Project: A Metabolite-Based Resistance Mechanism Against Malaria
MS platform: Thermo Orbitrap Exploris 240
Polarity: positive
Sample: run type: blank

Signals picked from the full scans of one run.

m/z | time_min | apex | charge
407.8240 | 0.03 | 1.9e4 | -
192.9758 | 0.03 | 1.2e4 | -
383.3303 | 0.04 | 1.2e4 | -
81.0445 | 0.06 | 9.5e4 | -
129.0656 | 0.06 | 8.5e4 | -
103.0863 | 0.06 | 7.7e4 | -
140.0816 | 0.06 | 6.3e4 | -
87.0551 | 0.06 | 5.5e4 | -
113.0707 | 0.06 | 5.5e4 | -
68.0493 | 0.06 | 2.2e4 | -
109.0758 | 0.06 | 1.9e4 | -
179.0925 | 0.07 | 1.8e4 | -
210.1102 | 0.09 | 1.2e4 | -
262.0732 | 0.10 | 1.5e4 | -
277.1042 | 0.10 | 1.3e4 | -
80.9476 | 0.10 | 1.2e4 | -
274.1645 | 0.10 | 1.1e4 | -
211.1689 | 0.12 | 9.7e3 | -
300.2276 | 0.12 | 9.3e3 | -
187.1437 | 0.14 | 1.5e4 | -
117.1020 | 0.14 | 1.2e4 | -
233.0781 | 0.14 | 1.0e4 | -
314.2168 | 0.14 | 9.5e3 | -
393.3383 | 0.15 | 9.6e4 | 1
217.1041 | 0.15 | 2.2e4 | -
332.3437 | 0.15 | 2.0e4 | -
163.1227 | 0.15 | 1.3e4 | -
260.1258 | 0.15 | 1.2e4 | -
126.0547 | 0.15 | 1.2e4 | -
252.1882 | 0.15 | 1.1e4 | -
275.1097 | 0.15 | 1.1e4 | -
215.1750 | 0.15 | 9.4e3 | -
374.3006 | 0.17 | 1.8e4 | -
287.1461 | 0.17 | 1.3e4 | -
193.1431 | 0.17 | 1.2e4 | -
256.2266 | 0.17 | 1.1e4 | -
231.0835 | 0.17 | 9.4e3 | -
287.1537 | 0.18 | 7.0e4 | -
173.0781 | 0.18 | 2.2e4 | -
304.1750 | 0.18 | 1.3e4 | -
109.1009 | 0.18 | 1.1e4 | -
253.1278 | 0.18 | 1.1e4 | -
225.1594 | 0.18 | 9.5e3 | -
85.0839 | 0.18 | 9.4e3 | -
187.9840 | 0.20 | 1.2e4 | -
145.9540 | 0.20 | 1.1e4 | -
214.1434 | 0.20 | 1.0e4 | -
285.9080 | 0.21 | 2.4e4 | -
228.1590 | 0.21 | 9.4e3 | -
284.9103 | 0.23 | 3.8e4 | -
286.9054 | 0.23 | 1.6e4 | -
227.1750 | 0.23 | 1.2e4 | -
396.3313 | 0.23 | 1.1e4 | -
312.3255 | 0.23 | 1.0e4 | -
183.0986 | 0.23 | 1.0e4 | -
210.1346 | 0.24 | 1.5e4 | -
425.2866 | 0.24 | 1.0e4 | -
299.1822 | 0.26 | 1.1e4 | -
196.1328 | 0.26 | 1.1e4 | -
179.0634 | 0.26 | 1.0e4 | -
358.2065 | 0.28 | 1.2e4 | -
183.1012 | 0.28 | 1.0e4 | -
310.2300 | 0.28 | 1.0e4 | -
184.1329 | 0.28 | 9.4e3 | -
210.1122 | 0.29 | 1.3e4 | -
344.2422 | 0.29 | 1.1e4 | -
394.3156 | 0.29 | 1.1e4 | -
190.9569 | 0.29 | 9.7e3 | -
211.1437 | 0.31 | 9.4e3 | -
261.1303 | 0.32 | 1.3e4 | -
192.1590 | 0.32 | 1.3e4 | -
177.1131 | 0.32 | 1.2e4 | -
335.2786 | 0.32 | 1.2e4 | -
496.3835 | 0.32 | 1.1e4 | -
284.3307 | 0.34 | 1.3e4 | -
615.4859 | 0.34 | 1.1e4 | -
215.9828 | 0.35 | 1.4e4 | -
117.0656 | 0.35 | 1.2e4 | -
233.1855 | 0.35 | 1.1e4 | -
163.1326 | 0.35 | 1.1e4 | -
224.1277 | 0.35 | 9.6e3 | -
126.1023 | 0.37 | 1.1e5 | -
86.0791 | 0.37 | 8.3e4 | -
103.0863 | 0.37 | 8.0e4 | -
113.0707 | 0.37 | 7.4e4 | -
112.0867 | 0.37 | 6.1e4 | -
87.0550 | 0.37 | 5.3e4 | -
71.0602 | 0.37 | 2.0e4 | -
130.0972 | 0.37 | 1.9e4 | -
393.2969 | 0.37 | 1.0e4 | -
342.2116 | 0.38 | 9.8e3 | -
201.1594 | 0.38 | 9.7e3 | -
453.3242 | 0.38 | 9.5e3 | -
140.9855 | 0.40 | 1.1e4 | -
227.0096 | 0.45 | 1.3e4 | -
498.3990 | 0.46 | 9.9e3 | -
426.2690 | 0.48 | 9.7e3 | -
81.0445 | 0.49 | 8.6e4 | -
332.3177 | 0.49 | 1.8e4 | -
184.1328 | 0.49 | 9.9e3 | -
686.1996 | 0.51 | 1.0e4 | -
248.1429 | 0.51 | 9.7e3 | -
87.0914 | 0.52 | 1.0e5 | -
126.1023 | 0.52 | 8.0e4 | -
86.0791 | 0.52 | 7.3e4 | -
156.0764 | 0.52 | 3.6e4 | -
119.0812 | 0.52 | 2.1e4 | -
101.1071 | 0.52 | 1.4e4 | -
117.0656 | 0.52 | 1.2e4 | -
133.1050 | 0.52 | 9.8e3 | -
209.2008 | 0.52 | 9.4e3 | -
210.1120 | 0.54 | 1.2e4 | -
265.1641 | 0.54 | 1.1e4 | -
332.3201 | 0.55 | 1.7e4 | -
188.9572 | 0.55 | 1.1e4 | -
329.0044 | 0.55 | 1.0e4 | -
402.2328 | 0.55 | 9.9e3 | -
144.1380 | 0.55 | 9.7e3 | -
494.8106 | 0.57 | 1.4e4 | -
385.2983 | 0.57 | 1.2e4 | -
832.2387 | 0.57 | 1.0e4 | -
168.0764 | 0.57 | 9.3e3 | -
145.1333 | 0.58 | 1.3e4 | -
334.2218 | 0.58 | 1.2e4 | -
137.0455 | 0.58 | 1.0e4 | -
207.1586 | 0.58 | 9.6e3 | -
225.1263 | 0.60 | 1.0e4 | -
421.3346 | 0.60 | 9.9e3 | -
332.2428 | 0.60 | 9.6e3 | -
299.1824 | 0.60 | 9.5e3 | -
71.0602 | 0.62 | 1.4e4 | -
80.9476 | 0.62 | 1.0e4 | -
268.2266 | 0.62 | 9.6e3 | -
110.0598 | 0.63 | 1.4e4 | -
179.0634 | 0.63 | 1.1e4 | -
186.1121 | 0.65 | 1.3e4 | -
206.1899 | 0.65 | 1.1e4 | -
169.0968 | 0.65 | 9.4e3 | -
179.0924 | 0.66 | 3.5e4 | -
153.1131 | 0.66 | 2.6e4 | -
199.1185 | 0.66 | 1.5e4 | -
198.1848 | 0.66 | 1.3e4 | -
546.3731 | 0.66 | 1.2e4 | -
102.0547 | 0.66 | 1.1e4 | -
286.2372 | 0.66 | 9.7e3 | -
222.0977 | 0.68 | 1.2e4 | -
707.4898 | 0.71 | 7.1e4 | -
721.5053 | 0.72 | 6.9e4 | 1
528.3113 | 0.74 | 1.0e5 | -
623.4512 | 0.74 | 7.9e4 | -
645.4645 | 0.74 | 6.1e4 | -
601.4383 | 0.74 | 5.4e4 | 2
615.4538 | 0.74 | 5.0e4 | -
390.2842 | 0.74 | 4.7e4 | -
491.3731 | 0.74 | 3.6e4 | -
414.3570 | 0.74 | 3.3e4 | -
379.2470 | 0.75 | 8.9e4 | -
584.4722 | 0.75 | 8.9e4 | -
422.3832 | 0.75 | 8.6e4 | -
688.5194 | 0.75 | 8.1e4 | -
392.3365 | 0.75 | 7.7e4 | -
732.5454 | 0.75 | 7.1e4 | -
362.2530 | 0.75 | 7.1e4 | -
377.2288 | 0.75 | 7.0e4 | -
702.5350 | 0.75 | 6.8e4 | -
370.2944 | 0.75 | 6.6e4 | -
428.3361 | 0.75 | 5.9e4 | -
532.3833 | 0.75 | 5.9e4 | -
267.1715 | 0.75 | 5.6e4 | -
442.3519 | 0.75 | 5.6e4 | -
628.4981 | 0.75 | 5.0e4 | -
297.2419 | 0.75 | 4.9e4 | -
384.3100 | 0.75 | 4.9e4 | -
466.3731 | 0.75 | 4.7e4 | -
557.4121 | 0.75 | 4.7e4 | -
416.3000 | 0.75 | 4.5e4 | -
494.4041 | 0.75 | 4.4e4 | -
406.2429 | 0.75 | 3.8e4 | -
174.9564 | 0.75 | 3.6e4 | -
466.4093 | 0.75 | 3.3e4 | -
544.3622 | 0.75 | 3.1e4 | -
282.2787 | 0.77 | 1.1e5 | -
400.3050 | 0.77 | 1.1e5 | -
414.3206 | 0.77 | 1.1e5 | -
331.2838 | 0.77 | 1.1e5 | -
373.2941 | 0.77 | 1.0e5 | -
419.2395 | 0.77 | 1.0e5 | -
558.4198 | 0.77 | 1.0e5 | -
291.2314 | 0.77 | 9.6e4 | -
363.3098 | 0.77 | 9.2e4 | -
334.2948 | 0.77 | 9.2e4 | -
351.3235 | 0.77 | 8.9e4 | -
364.3050 | 0.77 | 8.7e4 | -
616.4616 | 0.77 | 6.9e4 | -
356.2789 | 0.77 | 6.3e4 | -
658.5086 | 0.77 | 5.5e4 | -
392.2272 | 0.77 | 5.4e4 | -
325.2365 | 0.77 | 5.3e4 | -
314.2684 | 0.77 | 4.7e4 | -
396.3312 | 0.77 | 4.6e4 | -
